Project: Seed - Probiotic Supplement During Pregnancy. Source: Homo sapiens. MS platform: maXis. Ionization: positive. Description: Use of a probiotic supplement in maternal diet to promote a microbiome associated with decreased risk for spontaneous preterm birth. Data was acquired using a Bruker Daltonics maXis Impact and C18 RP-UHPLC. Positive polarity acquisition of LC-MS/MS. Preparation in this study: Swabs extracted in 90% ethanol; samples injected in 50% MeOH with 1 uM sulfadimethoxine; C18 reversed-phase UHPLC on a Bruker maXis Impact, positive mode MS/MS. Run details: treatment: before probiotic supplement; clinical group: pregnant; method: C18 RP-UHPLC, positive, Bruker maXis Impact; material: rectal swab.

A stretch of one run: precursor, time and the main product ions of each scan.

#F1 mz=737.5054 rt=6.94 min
    133.0856 1
    705.4213 1
    705.9278 1
    734.4434 16
    734.9474 15
    735.4491 7
    735.9443 3
    737.5045 100

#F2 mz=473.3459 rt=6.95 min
    472.2970 1
    473.3458 100

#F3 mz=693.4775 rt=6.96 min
    379.1534 1
    690.4164 27
    690.9195 22
    691.4213 9
    691.9222 3
    693.4769 100

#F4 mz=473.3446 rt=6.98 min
    472.3006 1
    473.3448 100

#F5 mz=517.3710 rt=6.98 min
    516.3260 1
    516.8232 1
    517.3716 100

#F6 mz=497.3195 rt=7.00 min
    89.0591 3
    102.0672 1
    133.0850 2
    177.1081 1
    221.1354 1
    379.1622 1
    397.1711 1
    415.1794 1
    433.1831 1
    494.3121 3
    494.8120 2
    495.3215 1
    497.3189 100

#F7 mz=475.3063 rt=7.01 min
    473.3450 100
    475.3052 44

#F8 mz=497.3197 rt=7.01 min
    89.0589 2
    133.0850 2
    177.1108 1
    397.1717 1
    415.1851 1
    433.1932 1
    494.3111 3
    494.8111 2
    495.3248 1
    497.3187 100

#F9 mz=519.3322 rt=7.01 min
    517.3711 88
    519.3323 100

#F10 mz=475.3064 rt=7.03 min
    472.2975 4
    472.7966 3
    473.3453 73
    475.3055 100

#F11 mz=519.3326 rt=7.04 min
    89.0593 1
    177.1119 1
    516.3237 2
    516.8230 2
    517.3708 32
    519.3312 100

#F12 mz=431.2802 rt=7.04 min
    89.0592 4
    133.0860 5
    428.2717 8
    428.7742 4
    429.3179 100
    431.2791 71

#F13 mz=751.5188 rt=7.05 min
    751.5181 100

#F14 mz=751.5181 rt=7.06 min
    751.5181 100

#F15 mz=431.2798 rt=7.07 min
    89.0599 6
    102.0666 2
    133.0853 6
    207.0553 2
    251.0801 2
    406.2566 3
    428.2730 8
    428.7745 8
    429.3185 52
    431.2797 100

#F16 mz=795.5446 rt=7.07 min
    795.5446 100

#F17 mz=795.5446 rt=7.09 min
    795.5450 100

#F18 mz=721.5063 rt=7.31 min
    663.4666 1
    719.4681 1
    721.5073 100

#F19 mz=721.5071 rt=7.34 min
    719.4926 1
    721.5073 100

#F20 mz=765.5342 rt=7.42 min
    634.4389 1
    763.5027 1
    765.5336 100

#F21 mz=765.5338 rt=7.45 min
    743.7336 1
    763.5380 1
    765.5331 100

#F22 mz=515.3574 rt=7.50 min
    80.9470 3
    142.9367 4
    512.3300 4
    513.3249 3
    513.3698 5
    515.3552 100

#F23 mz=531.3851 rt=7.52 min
    529.3717 7
    531.3858 100

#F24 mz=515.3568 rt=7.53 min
    208.9603 4
    236.9543 12
    293.0172 9
    513.3720 5
    515.3548 100

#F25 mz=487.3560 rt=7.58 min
    137.1308 2
    285.1878 2
    345.2167 2
    359.2202 2
    381.3128 2
    385.2458 2
    423.3275 11
    424.3284 5
    427.3051 2
    469.3308 27
    470.3356 10
    485.3246 3
    485.3512 3
    487.3608 100

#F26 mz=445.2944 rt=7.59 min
    389.1737 4
    442.2826 4
    443.3344 100
    445.2918 15

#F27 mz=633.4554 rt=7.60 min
    410.1341 2
    508.2021 2
    549.3134 2
    630.2377 8
    631.2499 4
    631.4177 51
    633.4565 100

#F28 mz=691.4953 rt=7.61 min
    395.3690 2
    631.4171 4
    632.4195 3
    665.4053 3
    689.4780 4
    691.4960 100

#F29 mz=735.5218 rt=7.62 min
    85.1003 2
    615.4173 5
    616.4280 6
    644.0167 2
    732.4485 2
    732.4894 3
    733.4920 3
    735.5251 100

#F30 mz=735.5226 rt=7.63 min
    615.4221 2
    732.4927 4
    733.4830 2
    735.5233 100

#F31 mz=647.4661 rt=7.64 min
    337.1053 4
    645.4374 3
    647.4686 100

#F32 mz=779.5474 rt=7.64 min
    337.1040 2
    776.5265 5
    777.4726 3
    777.5392 4
    779.5513 100

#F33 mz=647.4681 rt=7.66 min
    645.4472 1
    647.4703 100

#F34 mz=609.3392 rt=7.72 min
    200.9494 4
    606.4587 10
    607.3207 42
    609.3391 100

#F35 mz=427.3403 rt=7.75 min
    125.0970 4
    179.0723 11
    225.0724 7
    427.3384 100

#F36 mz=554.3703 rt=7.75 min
    553.3580 4
    554.3707 100

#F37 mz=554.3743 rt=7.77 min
    517.3467 4
    554.3705 100

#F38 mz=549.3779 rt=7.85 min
    337.1026 4
    546.4074 7
    547.3615 7
    549.3776 100

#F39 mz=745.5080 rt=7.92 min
    743.4918 6
    745.5106 100

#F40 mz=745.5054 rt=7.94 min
    631.4327 4
    743.4999 6
    745.5058 100

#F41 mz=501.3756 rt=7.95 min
    337.1651 2
    442.2130 3
    498.2799 5
    499.2835 3
    499.3468 3
    501.3762 100

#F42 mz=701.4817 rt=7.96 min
    698.4564 5
    699.4619 4
    701.4824 100

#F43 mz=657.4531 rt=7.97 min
    653.9323 5
    655.4449 10
    657.4573 100

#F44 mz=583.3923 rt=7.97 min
    177.1258 3
    581.4232 4
    583.3926 100

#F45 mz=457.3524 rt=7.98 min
    80.9466 4
    187.1490 3
    439.3570 3
    457.3523 100

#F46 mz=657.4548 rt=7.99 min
    655.4464 10
    657.4545 100

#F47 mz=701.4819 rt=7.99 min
    699.4681 10
    701.4812 100

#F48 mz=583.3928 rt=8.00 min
    583.2932 2
    583.3939 100

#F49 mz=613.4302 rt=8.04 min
    394.3579 9
    610.3450 8
    611.3460 5
    611.3928 5
    611.4417 4
    613.4290 100

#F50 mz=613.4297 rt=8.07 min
    89.0606 3
    610.8986 4
    611.3514 5
    611.4293 5
    613.4286 100

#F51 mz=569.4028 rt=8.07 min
    390.2472 3
    527.1434 3
    569.4024 100

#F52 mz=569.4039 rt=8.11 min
    567.3840 5
    569.4041 100

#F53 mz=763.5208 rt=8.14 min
    128.9529 3
    760.5131 3
    761.5394 7
    763.5217 100

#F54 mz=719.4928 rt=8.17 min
    337.1063 9
    716.4948 9
    717.5077 11
    719.4935 100

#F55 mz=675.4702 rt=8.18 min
    337.1127 4
    365.1402 3
    672.4877 3
    673.4835 4
    675.4672 100

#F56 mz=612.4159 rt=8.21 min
    283.2636 21
    609.3455 20
    609.4188 4
    610.3367 10
    612.4149 100

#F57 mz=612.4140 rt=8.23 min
    209.0536 2
    283.2601 5
    284.2648 3
    609.3405 16
    610.3383 7
    612.4149 100

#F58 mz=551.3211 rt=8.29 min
    421.1789 2
    449.2509 12
    450.2457 2
    451.2673 5
    452.2708 4
    477.2459 8
    478.2518 3
    495.2511 5
    519.3029 2
    549.3012 4
    551.3204 100

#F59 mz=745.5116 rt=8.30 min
    745.5086 100

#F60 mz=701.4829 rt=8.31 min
    115.9652 1
    439.3751 1
    698.4703 1
    699.4678 1
    701.4824 100

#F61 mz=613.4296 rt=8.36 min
    610.3530 1
    611.3567 2
    611.4070 11
    611.9092 6
    613.4313 100

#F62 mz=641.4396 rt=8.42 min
    305.1565 4
    641.4371 100

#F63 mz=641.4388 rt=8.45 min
    305.1554 3
    641.4361 100
